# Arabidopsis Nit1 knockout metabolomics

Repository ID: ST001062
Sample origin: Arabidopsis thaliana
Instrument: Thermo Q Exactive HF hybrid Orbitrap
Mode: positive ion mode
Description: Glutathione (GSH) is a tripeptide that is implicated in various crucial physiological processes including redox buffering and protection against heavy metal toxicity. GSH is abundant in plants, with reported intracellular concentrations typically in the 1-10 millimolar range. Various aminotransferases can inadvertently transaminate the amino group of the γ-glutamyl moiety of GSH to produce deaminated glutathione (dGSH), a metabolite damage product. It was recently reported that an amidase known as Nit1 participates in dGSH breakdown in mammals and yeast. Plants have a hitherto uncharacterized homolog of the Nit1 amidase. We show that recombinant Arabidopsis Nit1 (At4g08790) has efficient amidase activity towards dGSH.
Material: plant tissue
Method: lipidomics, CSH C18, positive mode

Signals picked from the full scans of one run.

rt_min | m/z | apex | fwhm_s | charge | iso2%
5.60 | 816.5760 | 5.1e6 | 4 | 1 | 13
5.60 | 196.6528 | 3.6e6 | 4 | 2 | -
5.60 | 196.8976 | 2.8e6 | 4 | - | -
5.60 | 196.9035 | 1.7e6 | 4 | - | -
5.60 | 184.0737 | 7.4e5 | 3 | - | -
5.60 | 815.6276 | 6.5e5 | 4 | - | -
5.60 | 824.5566 | 6.5e5 | 3 | 1 | -
5.60 | 786.2031 | 5.4e5 | 3 | - | -
5.61 | 341.3057 | 6.2e5 | 4 | 1 | -
5.61 | 830.6378 | 5.5e5 | 1 | - | -
5.61 | 902.6492 | 2.0e6 | 3 | 1 | -
5.63 | 740.5208 | 1.4e6 | 4 | 1 | 7
5.63 | 834.6001 | 1.1e6 | 4 | 1 | -
5.63 | 998.2907 | 6.9e5 | 3 | 1 | 91
5.65 | 214.1057 | 5.8e5 | 15 | - | -
5.65 | 610.1852 | 1.0e6 | 3 | 1 | 41
5.65 | 436.3428 | 8.4e5 | 16 | 1 | -
5.65 | 826.6403 | 7.2e5 | 3 | 1 | -
5.66 | 800.6567 | 4.6e6 | 4 | 1 | 17
5.66 | 611.5563 | 2.7e6 | 3 | 1 | 12
5.66 | 414.3736 | 1.5e6 | 3 | 1 | -
5.66 | 619.5304 | 1.2e6 | 3 | 1 | -
5.66 | 805.6123 | 1.2e6 | 4 | 1 | 18
5.66 | 828.6886 | 6.9e5 | 3 | 1 | -
5.66 | 819.5399 | 5.3e5 | 3 | 1 | 19
5.67 | 629.5670 | 2.0e6 | 4 | 1 | 15
5.67 | 664.6042 | 1.2e6 | 4 | 1 | 16
5.68 | 669.5597 | 1.1e6 | 4 | 1 | 11
5.68 | 302.1451 | 6.7e5 | 8 | 1 | -
5.68 | 900.6705 | 6.6e5 | 3 | 1 | -
5.68 | 692.6367 | 6.6e5 | 4 | 1 | -
5.68 | 656.5838 | 5.9e5 | 4 | 1 | -
5.70 | 929.6185 | 7.4e5 | 4 | 1 | 22
5.70 | 279.1529 | 5.2e5 | 4 | - | -
5.71 | 829.5818 | 2.6e6 | 3 | 1 | 18
5.71 | 913.5104 | 1.0e6 | 3 | 1 | 37
5.71 | 905.5805 | 7.9e5 | 3 | 1 | 20
5.71 | 413.2668 | 7.7e5 | 7 | 1 | -
5.71 | 478.3900 | 7.6e5 | 15 | - | -
5.71 | 890.5201 | 5.2e5 | 3 | - | -
5.72 | 550.4479 | 7.4e5 | 3 | 1 | -
5.73 | 812.6938 | 4.5e6 | 3 | 1 | 16
5.73 | 151.0756 | 1.6e6 | 4 | 1 | -
5.73 | 766.6532 | 1.5e6 | 3 | - | -
5.73 | 824.6260 | 1.4e6 | 4 | 1 | -
5.73 | 815.6359 | 1.4e6 | 5 | 1 | 6
5.73 | 887.5680 | 1.3e6 | 5 | 1 | 19
5.73 | 774.2549 | 8.0e5 | 3 | 1 | 60
5.73 | 869.5591 | 6.5e5 | 3 | 1 | -
5.73 | 805.5873 | 5.6e5 | 3 | 1 | -
5.74 | 786.6681 | 5.4e6 | 4 | - | -
5.74 | 131.1626 | 1.6e6 | 16 | - | -
5.74 | 233.1126 | 5.7e5 | 34 | - | -
5.75 | 214.0804 | 1.5e6 | 18 | - | -
5.77 | 828.6565 | 3.1e6 | 3 | 1 | 21
5.77 | 850.6394 | 2.6e6 | 6 | 1 | 15
5.77 | 767.6316 | 2.5e6 | 3 | 1 | 16
5.77 | 760.5861 | 2.2e6 | 3 | 1 | 8
5.77 | 236.1680 | 2.0e6 | 16 | - | -
5.77 | 791.5661 | 1.9e6 | 3 | 1 | -
5.77 | 515.4137 | 1.9e6 | 3 | 1 | -
5.77 | 758.5707 | 1.9e6 | 2 | 1 | -
5.77 | 919.5588 | 1.5e6 | 3 | 1 | -
5.77 | 508.5824 | 1.4e6 | 3 | - | -
5.77 | 629.5669 | 1.3e6 | 3 | 1 | 7
5.77 | 787.6703 | 1.2e6 | 4 | - | -
5.77 | 811.6733 | 1.1e6 | 6 | - | -
5.77 | 788.5188 | 1.1e6 | 6 | 1 | 10
5.77 | 901.5498 | 1.0e6 | 3 | 1 | -
5.77 | 186.1354 | 1.0e6 | 3 | - | -
5.77 | 547.3463 | 1.0e6 | 3 | 1 | 7
5.77 | 624.6411 | 9.4e5 | 3 | 1 | -
5.77 | 603.5365 | 8.9e5 | 2 | 1 | -
5.77 | 560.4721 | 7.4e5 | 4 | 1 | -
5.77 | 924.6571 | 6.8e5 | 3 | 1 | -
5.77 | 186.1407 | 6.5e5 | 2 | - | -
5.77 | 955.6337 | 6.4e5 | 3 | 1 | -
5.77 | 666.6056 | 5.8e5 | 2 | 1 | -
5.77 | 896.6747 | 5.4e5 | 3 | 1 | -
5.77 | 191.0706 | 5.3e5 | 4 | - | -
5.77 | 747.6083 | 5.1e5 | 5 | - | -
5.77 | 838.6327 | 5.0e5 | 4 | 1 | -
5.77 | 800.6174 | 3.1e6 | 4 | 1 | 11
5.77 | 868.6078 | 1.1e6 | 5 | 1 | 15
5.77 | 996.7145 | 6.5e5 | 2 | 1 | -
5.79 | 540.5360 | 2.9e6 | 3 | 1 | 6
5.79 | 770.5710 | 2.3e6 | 4 | 1 | -
5.79 | 834.6006 | 7.4e5 | 3 | 1 | -
5.79 | 993.6501 | 2.0e6 | 3 | 1 | 19
5.79 | 562.5181 | 6.2e5 | 3 | 1 | -
5.79 | 988.6949 | 6.1e5 | 3 | 1 | 23
5.79 | 187.0579 | 5.7e5 | 19 | - | -
5.81 | 413.2668 | 7.8e5 | 6 | 1 | -
5.81 | 452.3625 | 7.3e5 | 4 | 1 | -
5.81 | 171.1494 | 5.1e5 | 34 | - | -
5.82 | 842.5919 | 2.9e6 | 6 | 1 | 16
5.82 | 451.3579 | 1.5e6 | 4 | - | -
5.82 | 503.4102 | 1.2e6 | 3 | 1 | -
5.82 | 551.4257 | 7.1e5 | 4 | 1 | -
5.82 | 864.5739 | 7.3e5 | 6 | 1 | 20
